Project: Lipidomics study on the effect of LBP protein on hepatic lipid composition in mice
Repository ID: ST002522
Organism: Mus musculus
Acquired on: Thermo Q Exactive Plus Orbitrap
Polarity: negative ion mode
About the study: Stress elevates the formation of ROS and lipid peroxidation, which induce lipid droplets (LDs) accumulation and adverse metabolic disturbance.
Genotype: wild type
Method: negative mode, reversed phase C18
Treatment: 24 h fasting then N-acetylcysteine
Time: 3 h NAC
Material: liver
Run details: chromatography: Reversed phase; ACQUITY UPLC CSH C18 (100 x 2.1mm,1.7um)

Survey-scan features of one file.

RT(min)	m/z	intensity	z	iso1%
2.24	546.2817	7.2e5	1	23
2.24	681.2968	2.0e5	1	50
2.24	478.2615	1.6e5	-	-
2.24	614.2699	1.6e5	-	-
2.24	384.2571	1.5e5	-	-
2.24	496.3041	9.5e4	-	-
2.24	745.3200	8.8e4	1	72
2.24	201.0763	8.6e4	-	-
2.24	475.2877	7.9e4	-	-
2.24	418.2578	7.6e4	-	-
2.24	460.1926	7.5e4	-	-
2.24	705.4919	6.9e4	-	-
2.24	676.2385	6.3e4	-	-
2.26	399.1269	7.1e4	-	-
2.28	504.3099	3.5e5	1	27
2.28	477.1948	1.5e5	1	35
2.28	321.2436	1.0e5	-	-
2.28	476.1878	9.1e4	-	-
2.31	511.3041	6.0e5	1	27
2.31	537.3254	9.8e4	-	-
2.31	653.4063	8.5e4	-	-
2.33	368.2804	8.3e5	1	24
2.33	526.3514	5.8e5	1	29
2.33	655.4220	3.9e5	1	36
2.33	494.3255	1.8e5	1	31
2.33	325.1111	1.8e5	-	-
2.33	681.4918	1.0e5	1	43
2.33	622.3354	9.1e4	1	45
2.33	470.1403	8.7e4	-	-
2.35	434.2733	7.8e5	1	26
2.35	356.2806	6.2e5	1	23
2.35	425.1425	2.8e5	1	31
2.35	701.4274	2.1e5	1	46
2.35	325.2172	1.5e5	1	24
2.35	691.3987	1.1e5	1	42
2.35	424.2858	1.1e5	1	33
2.35	657.4921	9.7e4	1	46
2.35	783.5211	8.2e4	-	-
2.35	409.2729	7.1e4	-	-
2.35	450.2912	6.2e4	-	-
2.35	504.2715	6.2e4	-	-
2.35	399.2750	6.2e4	-	-
2.38	453.1949	5.6e5	1	35
2.38	552.3673	4.8e5	1	29
2.38	436.1922	2.6e5	1	30
2.38	498.1927	2.2e5	1	24
2.38	715.5335	1.4e5	1	50
2.38	580.3626	1.3e5	1	28
2.38	427.2671	7.7e4	-	-
2.40	351.1268	6.3e5	1	17
2.40	452.1875	4.0e5	-	-
2.40	396.1246	1.7e5	1	25
2.40	380.1296	1.5e5	1	28
2.40	352.1304	1.3e5	1	27
2.40	279.0387	6.1e4	-	-
2.42	271.2278	1.1e6	1	18
2.42	453.2658	9.8e4	-	-
2.44	426.3015	3.2e5	1	29
2.44	364.2856	8.1e4	1	29
2.47	461.2733	1.5e5	1	20
2.47	417.1373	1.1e5	1	30
2.47	721.3190	1.1e5	1	49
2.47	534.2814	7.3e4	-	-
2.47	652.3446	6.9e4	1	43
2.49	474.3014	8.9e5	1	34
2.49	444.3120	8.9e5	1	28
2.49	446.1402	7.2e5	1	30
2.49	301.2172	7.1e5	1	22
2.49	462.2991	4.4e5	1	17
2.49	382.2963	3.4e5	1	28
2.49	702.3594	2.2e5	1	55
2.49	463.2900	1.5e5	1	35
2.49	399.1480	1.4e5	1	30
2.49	509.3296	1.2e5	1	38
2.49	380.2418	1.1e5	1	23
2.49	242.9432	7.9e4	-	-
2.49	603.3543	7.4e4	1	46
2.49	310.9310	7.0e4	-	-
2.49	597.3589	6.9e4	1	44
2.49	686.3651	6.8e4	1	57
2.49	607.3431	6.7e4	1	35
2.51	430.1452	3.3e5	1	30
2.51	483.3149	1.7e5	1	32
2.51	694.4305	8.5e4	-	-
2.54	397.3435	2.4e5	1	26
2.54	411.3593	1.4e5	1	30
2.54	492.3095	1.0e5	-	-
2.54	677.3458	1.0e5	-	-
2.56	723.3359	5.0e5	1	45
2.56	464.3141	6.6e4	-	-
2.60	611.3738	5.3e5	1	43
2.60	378.9183	9.2e4	-	-
2.60	304.9138	7.4e4	-	-
2.60	388.2863	6.1e4	-	-
2.63	422.1403	9.0e5	1	27
2.63	678.3599	1.5e5	1	43
2.63	514.3863	1.3e5	-	-
2.63	487.3669	1.1e5	1	24
2.63	347.2592	1.0e5	-	-
2.63	398.2003	8.0e4	-	-
